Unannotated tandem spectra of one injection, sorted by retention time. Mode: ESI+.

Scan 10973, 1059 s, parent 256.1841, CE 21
# big peaks [>20%]
256.184
# small peaks [<5%]
125.107, 194.009

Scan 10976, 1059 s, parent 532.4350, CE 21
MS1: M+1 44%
# big peaks [>20%]
142.123, 143.049, 456.896, 508.545

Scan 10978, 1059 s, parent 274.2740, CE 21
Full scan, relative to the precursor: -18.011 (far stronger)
# big peaks [>20%]
274.274
# mid-size peaks [5-20%]
58.062, 134.999, 137.824, 137.921, 163.192

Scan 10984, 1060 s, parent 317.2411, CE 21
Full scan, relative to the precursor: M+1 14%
# big peaks [>20%]
102.128
# mid-size peaks [5-20%]
172.964, 181.100

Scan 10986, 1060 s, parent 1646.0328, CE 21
# big peaks [>20%]
184.545, 317.903, 465.301, 483.695, 945.451, 1574.931

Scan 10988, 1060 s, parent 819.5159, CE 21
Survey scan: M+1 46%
# big peaks [>20%]
102.128, 109.907, 143.120, 150.806, 150.990, 156.175, 248.079, 266.770, 348.896, 388.014

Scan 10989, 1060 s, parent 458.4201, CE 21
# big peaks [>20%]
73.999, 88.112, 111.965, 202.066, 279.174

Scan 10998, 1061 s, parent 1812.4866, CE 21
# big peaks [>20%]
190.473, 194.017, 542.182, 1087.043, 1237.156, 1287.088, 1556.711, 1766.233

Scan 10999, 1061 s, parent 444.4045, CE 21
# big peaks [>20%]
74.096, 75.977, 108.939, 146.903, 164.059, 170.865, 174.874, 359.029, 373.231, 429.089

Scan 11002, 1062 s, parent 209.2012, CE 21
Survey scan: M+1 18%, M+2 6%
# big peaks [>20%]
209.201
# small peaks [<5%]
149.023, 167.034

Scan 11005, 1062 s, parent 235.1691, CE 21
# big peaks [>20%]
235.169
# small peaks [<5%]
179.107

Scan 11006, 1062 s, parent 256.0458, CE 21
# big peaks [>20%]
194.009, 256.046
# mid-size peaks [5-20%]
88.076, 125.107

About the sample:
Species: Homo sapiens; human cytomegalovirus
MS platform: Thermo Orbitrap Exploris 240
Preparation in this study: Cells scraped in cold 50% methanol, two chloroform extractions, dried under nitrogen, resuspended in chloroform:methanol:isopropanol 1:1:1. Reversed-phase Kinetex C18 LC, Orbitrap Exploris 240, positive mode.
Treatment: HCMV infection with phosphonoacetic acid
Strain: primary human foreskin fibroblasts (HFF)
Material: cultured primary fibroblast cells
Time: 72 hours post infection
Dose: 100 ug/mL
Method: positive mode, reversed phase C18
Study: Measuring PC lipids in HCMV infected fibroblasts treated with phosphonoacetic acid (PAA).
